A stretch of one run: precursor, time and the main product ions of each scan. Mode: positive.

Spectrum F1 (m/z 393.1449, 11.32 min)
116.083:43 134.097:40 149.023:45 158.964:100 226.951:68 308.018:42 311.763:50 322.247:99 390.354:57 391.274:44

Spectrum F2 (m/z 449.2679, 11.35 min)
171.080:61 187.074:100 197.058:39 209.100:61 213.087:64 221.095:44 238.097:40 239.104:42 253.116:100 446.279:58

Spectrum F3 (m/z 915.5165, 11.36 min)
135.004:9 226.950:13 231.135:8 465.368:42 466.370:45 469.325:100 470.328:26 471.327:11 477.317:8 494.545:8

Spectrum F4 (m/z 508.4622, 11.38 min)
256.257:9 347.133:8 437.240:15 441.298:14 459.214:9 469.328:100 470.331:47 471.333:12 505.309:10 506.303:9

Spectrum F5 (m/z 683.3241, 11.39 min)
232.100:68 236.167:64 249.106:85 315.149:60 351.238:67 486.922:65 515.305:65 613.328:91 647.478:61 681.466:100

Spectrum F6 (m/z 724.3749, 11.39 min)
122.096:76 226.947:40 252.876:43 289.156:34 325.286:47 660.581:32 685.434:100 686.437:100 721.482:35 722.509:34

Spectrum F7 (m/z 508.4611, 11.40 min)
254.284:10 256.262:21 257.260:8 284.293:13 441.296:15 469.328:100 470.332:28 492.544:16 505.326:19 506.562:13

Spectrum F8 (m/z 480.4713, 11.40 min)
127.149:15 149.016:16 199.045:16 226.262:18 256.296:29 264.088:15 390.866:21 441.297:100 442.299:24 477.376:16

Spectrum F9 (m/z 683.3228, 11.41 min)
158.961:66 226.948:100 263.151:38 283.202:45 291.152:40 412.923:38 552.354:40 617.477:49 625.487:49 679.462:51

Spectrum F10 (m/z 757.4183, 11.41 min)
135.007:35 150.138:34 209.116:31 226.952:74 227.197:28 410.307:29 424.064:26 512.302:26 753.600:28 755.452:100

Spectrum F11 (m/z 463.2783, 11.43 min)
127.148:54 128.151:52 148.007:56 149.045:60 189.088:51 226.946:68 256.977:48 293.172:60 393.207:100 461.162:59

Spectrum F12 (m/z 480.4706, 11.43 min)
254.285:27 256.293:25 276.147:27 310.198:23 363.173:26 413.043:24 439.283:25 441.294:100 442.304:34 446.771:25

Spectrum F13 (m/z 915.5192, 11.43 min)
226.950:15 256.145:10 265.145:10 265.959:24 315.161:13 362.917:10 469.324:100 470.329:40 473.309:10 498.896:12

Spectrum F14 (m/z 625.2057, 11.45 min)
135.080:25 215.103:17 295.028:15 469.333:17 471.343:36 493.227:86 494.230:24 495.228:100 496.229:32 623.369:18

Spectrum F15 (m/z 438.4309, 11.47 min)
161.884:68 189.015:66 189.837:66 201.164:66 242.281:100 301.168:70 306.889:66 321.165:66 436.192:71 436.362:66

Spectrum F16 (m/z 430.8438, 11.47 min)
155.096:6 158.880:7 158.962:19 215.093:8 226.951:100 307.182:7 362.924:13 415.254:10 416.254:8 429.317:20

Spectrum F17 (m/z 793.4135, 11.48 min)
109.100:39 226.951:100 242.924:39 265.140:37 306.224:46 320.867:54 352.810:35 511.290:50 537.307:50 727.468:44

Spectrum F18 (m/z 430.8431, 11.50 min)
149.024:8 158.963:21 163.112:10 164.118:8 226.950:100 227.956:8 311.295:15 312.293:11 429.283:10 429.315:21

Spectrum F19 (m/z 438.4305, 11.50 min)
165.013:80 272.056:87 283.242:83 308.914:91 316.281:94 320.328:100 353.135:87 353.266:89 371.829:81 419.377:89

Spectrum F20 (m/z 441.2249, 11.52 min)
129.984:4 166.091:4 275.109:4 371.159:5 397.337:4 438.239:5 438.502:100 439.233:9 439.340:4 439.506:66

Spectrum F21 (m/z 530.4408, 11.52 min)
147.123:50 226.951:100 305.135:48 399.282:54 405.164:57 522.376:52 527.244:54 527.549:67 528.437:62 528.557:92

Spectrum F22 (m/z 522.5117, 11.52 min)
226.944:84 260.932:60 410.343:62 440.161:60 455.317:61 476.385:62 518.318:65 519.234:61 519.385:100 520.567:87

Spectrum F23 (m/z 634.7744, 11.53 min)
158.963:20 226.949:100 227.955:11 362.925:51 381.273:13 430.912:38 498.902:24 518.297:17 519.247:11 566.896:12

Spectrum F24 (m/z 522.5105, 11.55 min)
150.133:69 211.050:71 254.284:99 282.316:95 283.320:73 451.154:68 480.944:78 483.334:87 519.571:87 520.567:100

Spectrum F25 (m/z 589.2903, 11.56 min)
108.055:8 151.071:12 166.098:7 252.870:10 265.957:9 389.209:100 390.209:11 417.205:10 573.156:7 587.464:11

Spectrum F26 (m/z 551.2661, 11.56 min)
171.061:59 287.127:43 469.363:67 481.255:42 508.540:100 509.550:48 520.609:40 528.809:40 549.302:47 549.423:54

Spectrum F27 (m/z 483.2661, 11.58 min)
90.960:10 254.285:8 441.296:44 442.301:12 479.775:9 480.553:50 481.262:100 481.350:9 481.554:30 483.266:13

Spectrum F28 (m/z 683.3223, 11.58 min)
226.949:67 275.159:60 291.149:100 381.273:77 463.354:64 464.358:63 557.409:53 558.421:56 565.446:55 681.407:53

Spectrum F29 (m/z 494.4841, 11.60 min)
151.002:33 158.961:57 162.903:30 226.950:87 323.175:33 455.307:52 456.311:68 473.304:32 491.310:100 492.314:50

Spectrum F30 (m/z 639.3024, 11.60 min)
122.099:49 265.249:66 283.265:75 318.172:46 465.378:53 480.375:46 569.320:62 636.597:47 637.343:49 637.481:100

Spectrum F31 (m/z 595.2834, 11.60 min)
252.885:54 254.279:51 294.931:88 295.189:54 325.099:53 334.126:55 362.921:69 525.291:100 593.381:55 595.280:62

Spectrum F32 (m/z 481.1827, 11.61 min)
174.080:21 231.073:21 284.301:22 399.174:21 417.231:19 441.295:100 442.300:28 478.323:21 479.248:26 479.348:74

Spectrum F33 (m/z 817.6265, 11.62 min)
137.140:11 226.950:26 227.137:12 270.971:17 294.938:12 311.202:12 369.362:10 675.537:11 695.914:12 815.511:100

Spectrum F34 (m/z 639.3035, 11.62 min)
122.091:32 226.954:100 263.161:32 281.934:32 283.261:56 445.231:37 553.299:37 569.322:58 637.416:40 637.535:38

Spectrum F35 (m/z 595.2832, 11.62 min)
137.096:53 186.939:58 226.951:100 320.860:51 362.925:76 378.899:49 388.843:50 509.273:66 525.280:57 593.368:89

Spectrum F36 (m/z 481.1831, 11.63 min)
177.115:23 229.126:20 257.266:17 371.154:17 381.284:18 417.285:19 441.298:100 442.302:27 479.341:18 479.395:26

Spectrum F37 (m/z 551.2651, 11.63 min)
165.128:10 267.162:8 284.285:9 337.357:8 481.256:9 508.545:100 509.549:20 510.336:7 510.545:14 543.380:7

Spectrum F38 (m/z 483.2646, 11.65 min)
111.044:11 240.280:12 270.206:11 281.004:13 441.299:61 442.300:27 480.545:51 481.262:100 481.550:37 483.259:11

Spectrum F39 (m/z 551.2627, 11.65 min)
249.185:11 282.312:18 340.363:9 363.190:9 481.262:38 482.278:11 503.244:9 507.320:10 508.546:100 509.553:40

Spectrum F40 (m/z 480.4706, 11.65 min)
125.057:25 254.144:24 270.323:24 419.349:24 441.293:100 442.300:48 443.304:33 477.272:26 478.227:28 478.778:28

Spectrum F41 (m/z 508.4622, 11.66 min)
155.064:18 181.157:18 256.262:100 268.288:19 284.292:82 285.298:38 286.289:19 326.339:18 441.295:26 469.327:46

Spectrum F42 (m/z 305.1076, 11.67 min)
74.030:53 113.063:66 123.043:61 146.104:54 185.169:69 193.996:57 197.976:53 232.078:51 263.122:58 303.115:100

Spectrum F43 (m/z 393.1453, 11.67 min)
173.086:58 194.093:85 226.951:100 319.196:62 321.154:55 327.061:53 334.177:67 390.217:56 390.264:92 390.305:73

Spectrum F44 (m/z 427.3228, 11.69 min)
95.084:23 109.101:25 137.132:26 149.132:16 175.146:16 203.180:19 205.196:15 226.951:100 261.128:16 409.381:31

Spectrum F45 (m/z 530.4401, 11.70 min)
184.890:45 210.113:41 226.950:100 266.281:36 340.203:38 341.359:54 362.918:41 363.160:41 527.556:65 528.555:61

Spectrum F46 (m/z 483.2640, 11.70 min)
149.098:8 181.063:8 282.968:7 441.293:30 442.300:13 480.545:23 481.259:100 481.329:10 481.549:23 483.261:15

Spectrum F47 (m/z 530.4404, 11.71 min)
122.091:24 158.963:41 173.078:24 226.952:100 314.330:33 340.352:34 457.216:22 465.224:25 527.556:25 528.555:52

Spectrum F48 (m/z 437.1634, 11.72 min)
195.100:54 227.193:47 232.979:52 241.180:47 252.872:55 300.972:48 320.861:81 434.280:100 435.094:63 435.289:89

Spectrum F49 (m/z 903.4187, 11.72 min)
226.952:100 430.909:15 483.335:21 487.268:11 520.247:11 626.211:16 629.227:11 634.880:15 839.480:17 901.579:12

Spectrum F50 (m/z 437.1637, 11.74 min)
165.016:33 250.140:34 300.971:100 317.212:33 320.865:45 371.159:54 371.230:35 434.367:43 435.074:44 435.234:43

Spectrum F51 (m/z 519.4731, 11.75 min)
107.009:30 159.968:37 166.165:30 175.092:30 236.137:31 240.265:44 245.109:36 268.294:58 386.367:31 517.367:100

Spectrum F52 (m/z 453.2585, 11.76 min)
187.035:100 188.040:60 261.244:21 268.312:21 320.858:30 337.156:20 450.377:31 451.208:34 451.241:22 451.387:28

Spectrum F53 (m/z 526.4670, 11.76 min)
212.240:35 282.317:55 298.320:41 312.323:63 320.862:30 340.360:43 341.354:36 522.595:40 523.598:100 524.593:40

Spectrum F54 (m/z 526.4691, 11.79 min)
226.950:25 268.285:22 313.333:25 320.856:20 340.355:100 483.341:28 493.548:24 523.603:65 524.570:31 524.606:25

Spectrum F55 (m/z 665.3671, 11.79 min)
158.961:31 204.111:32 226.948:100 283.263:44 362.931:30 430.907:41 537.302:29 578.374:36 625.394:35 663.456:35

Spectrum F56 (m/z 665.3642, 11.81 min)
158.962:54 226.951:53 283.263:62 537.298:82 538.304:37 578.370:100 579.375:61 625.386:92 626.379:41 663.444:69

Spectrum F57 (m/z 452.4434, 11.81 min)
111.125:66 231.091:71 315.146:87 337.861:74 372.173:69 373.045:78 381.291:66 402.074:65 413.279:100 449.380:65

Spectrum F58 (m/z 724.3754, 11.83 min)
122.096:100 123.098:17 124.103:6 226.951:16 362.920:5 447.903:7 516.336:7 572.380:6 685.437:22 721.511:6

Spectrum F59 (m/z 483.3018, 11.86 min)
205.083:100 206.086:15 226.955:10 411.733:5 441.296:30 442.299:15 480.551:35 481.264:86 481.362:8 481.554:16

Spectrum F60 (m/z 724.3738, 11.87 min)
114.082:49 122.096:100 173.074:52 226.950:82 242.125:61 265.112:49 617.167:54 685.443:84 686.437:62 700.354:51

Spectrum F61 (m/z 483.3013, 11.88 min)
195.176:4 205.083:100 206.087:18 232.130:5 417.208:4 441.296:16 442.296:5 480.546:15 481.262:30 481.394:8

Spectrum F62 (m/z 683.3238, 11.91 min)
158.965:67 178.100:63 219.097:61 226.949:89 259.134:66 311.288:66 346.272:83 361.234:79 371.100:100 601.307:66

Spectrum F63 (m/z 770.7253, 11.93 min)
135.118:15 158.963:18 226.949:100 362.924:37 430.911:30 498.897:34 566.885:60 567.882:19 634.872:17 768.531:17

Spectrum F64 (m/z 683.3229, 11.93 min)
158.964:86 223.064:80 226.947:100 299.056:50 360.225:50 541.385:59 581.040:49 614.328:52 648.905:50 681.533:61

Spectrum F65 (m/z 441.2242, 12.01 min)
173.073:25 309.123:25 316.117:26 396.210:30 399.242:24 437.238:43 438.237:100 438.502:74 439.242:28 439.505:29

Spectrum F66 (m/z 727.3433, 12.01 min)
158.960:66 226.952:100 252.885:43 345.244:42 657.371:48 685.441:98 686.435:98 698.508:40 725.438:54 725.601:44

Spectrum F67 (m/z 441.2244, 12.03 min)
169.198:48 199.093:45 207.060:43 227.236:44 304.993:52 371.161:86 438.501:100 439.228:44 439.298:54 439.500:66

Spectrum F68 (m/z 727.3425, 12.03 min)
222.127:35 285.222:34 608.904:36 641.355:37 657.375:37 685.439:100 686.428:46 692.486:43 695.862:37 725.445:78

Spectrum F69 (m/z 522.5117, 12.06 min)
282.315:53 312.326:42 318.893:28 320.872:28 387.181:35 455.320:64 481.405:33 519.296:42 519.558:100 520.561:61

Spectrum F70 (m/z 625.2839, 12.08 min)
536.324:14 537.299:34 563.342:31 564.347:22 578.369:100 579.376:34 580.380:26 582.359:15 585.374:13 623.374:18

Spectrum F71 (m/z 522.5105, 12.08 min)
240.269:40 269.302:33 312.327:46 340.355:60 385.178:32 455.313:30 456.314:27 519.556:100 520.479:27 520.559:91

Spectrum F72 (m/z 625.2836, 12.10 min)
122.098:15 158.962:12 362.928:14 537.295:41 538.302:24 563.351:26 564.349:23 578.368:100 579.380:31 623.373:21

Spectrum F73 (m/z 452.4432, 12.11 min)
226.951:8 228.265:8 249.225:8 256.298:10 385.147:9 414.286:9 419.246:8 449.375:100 450.321:10 450.376:69

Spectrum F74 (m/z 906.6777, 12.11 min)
158.961:20 226.949:100 283.265:19 307.164:16 362.924:21 498.900:16 566.875:16 770.856:34 903.559:51 904.559:35

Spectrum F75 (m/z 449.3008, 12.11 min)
226.947:86 243.940:45 244.928:31 261.253:28 267.168:34 271.105:34 447.179:100 447.218:46 447.270:54 447.357:60

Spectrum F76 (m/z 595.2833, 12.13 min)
226.951:84 241.157:60 254.277:82 294.933:91 362.925:79 525.288:100 570.878:62 592.644:68 593.453:84 593.601:70

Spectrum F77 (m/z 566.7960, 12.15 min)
158.961:43 226.950:100 233.121:10 294.938:40 362.925:72 363.921:15 430.914:47 510.558:10 564.378:13 564.642:13

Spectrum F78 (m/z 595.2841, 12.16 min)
226.949:77 283.311:53 362.917:65 493.236:100 506.559:62 509.270:55 525.286:55 526.280:74 553.994:52 593.654:73

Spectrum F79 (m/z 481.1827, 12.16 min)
195.133:42 226.950:35 227.964:35 255.279:37 256.262:41 395.430:40 407.180:34 420.089:38 441.303:100 479.239:49

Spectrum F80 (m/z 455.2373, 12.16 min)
90.970:7 118.066:7 376.264:8 413.260:11 413.815:9 415.290:8 452.373:15 452.516:100 453.191:10 453.518:61

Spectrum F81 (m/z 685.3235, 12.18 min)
226.950:12 240.137:9 252.888:10 363.250:15 430.929:11 572.354:9 615.345:12 683.432:100 683.550:10 683.598:11

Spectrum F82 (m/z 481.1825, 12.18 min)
158.958:43 243.957:43 346.899:40 349.182:42 355.179:42 414.262:47 437.376:49 441.296:100 442.300:50 479.271:70

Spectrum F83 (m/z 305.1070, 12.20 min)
121.095:40 165.015:44 213.244:51 272.785:39 303.053:40 303.110:37 303.132:100 303.176:49

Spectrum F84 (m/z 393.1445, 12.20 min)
226.955:98 253.132:92 257.073:83 258.028:75 275.259:96 279.151:100 358.231:75 381.175:96 391.189:96 391.276:94

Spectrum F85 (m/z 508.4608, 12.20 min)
125.128:52 149.096:58 167.087:55 200.955:63 256.259:80 265.153:52 437.234:67 441.297:100 492.548:73 505.421:58

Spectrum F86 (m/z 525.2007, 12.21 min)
292.928:10 312.323:22 322.343:14 340.356:19 363.306:10 464.556:10 469.802:10 522.349:9 522.597:100 523.602:59

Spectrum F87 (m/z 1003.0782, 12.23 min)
226.950:100 294.931:29 320.865:36 355.073:46 359.020:30 430.912:39 494.567:51 566.880:34 702.854:29 883.559:30

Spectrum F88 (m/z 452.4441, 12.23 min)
184.134:58 213.093:57 226.945:63 242.276:58 345.156:59 383.268:74 449.377:100 450.244:93 450.388:63 450.472:70

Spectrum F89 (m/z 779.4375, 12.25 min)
122.097:29 185.042:29 226.948:37 243.084:34 339.279:28 497.301:53 498.896:24 523.319:100 524.325:44 776.551:26

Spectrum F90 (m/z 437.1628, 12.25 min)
129.991:58 155.065:46 173.075:46 197.148:44 215.083:57 369.200:49 434.285:100 435.218:69 435.275:79 435.392:74

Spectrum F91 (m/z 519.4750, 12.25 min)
225.042:25 240.270:43 242.049:27 249.916:25 268.299:62 320.141:28 363.191:25 408.244:26 408.482:27 517.367:100

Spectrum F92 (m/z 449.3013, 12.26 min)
127.150:50 243.941:47 246.093:46 294.960:43 361.790:44 381.300:50 394.228:57 446.897:48 447.216:76 447.271:100

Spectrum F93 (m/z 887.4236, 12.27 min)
226.883:13 531.082:11 548.081:13 549.088:38 591.089:46 592.093:15 608.084:48 609.094:100 610.097:43 780.347:11

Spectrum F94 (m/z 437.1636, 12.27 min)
151.064:57 164.957:65 226.041:75 233.037:58 265.883:58 301.077:97 391.052:64 434.127:67 435.130:63 435.165:100

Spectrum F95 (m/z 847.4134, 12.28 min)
226.884:9 355.969:6 418.962:6 498.169:11 523.167:10 779.339:100 780.339:39 781.342:12 843.475:6 845.270:9

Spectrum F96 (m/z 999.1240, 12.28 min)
223.002:50 280.968:57 340.918:50 354.967:100 355.968:49 358.925:46 370.990:86 371.988:37 444.992:86 445.983:32

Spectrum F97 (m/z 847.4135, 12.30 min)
497.160:6 498.168:6 523.172:16 537.141:5 779.339:100 780.343:41 781.342:17 802.341:6 843.332:7 843.462:5

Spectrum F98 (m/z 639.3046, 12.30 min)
116.020:44 226.887:70 311.197:50 311.236:47 521.118:65 523.103:49 569.150:100 593.425:54 636.231:45 637.152:69

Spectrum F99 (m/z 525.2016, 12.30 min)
270.239:16 282.245:12 312.229:16 313.234:13 521.667:11 522.363:14 522.447:100 522.786:12 523.451:62 525.201:11

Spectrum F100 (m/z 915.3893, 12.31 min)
362.818:7 494.422:15 495.427:12 497.166:7 523.173:12 524.177:8 551.100:7 779.341:100 780.341:44 781.343:9

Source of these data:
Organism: Cyanobacteria
MS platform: maXis
Preparation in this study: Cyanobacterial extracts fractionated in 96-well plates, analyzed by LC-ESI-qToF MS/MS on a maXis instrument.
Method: LC-ESI-qToF MS/MS, maXis
Project: Cyanobacteria
MassIVE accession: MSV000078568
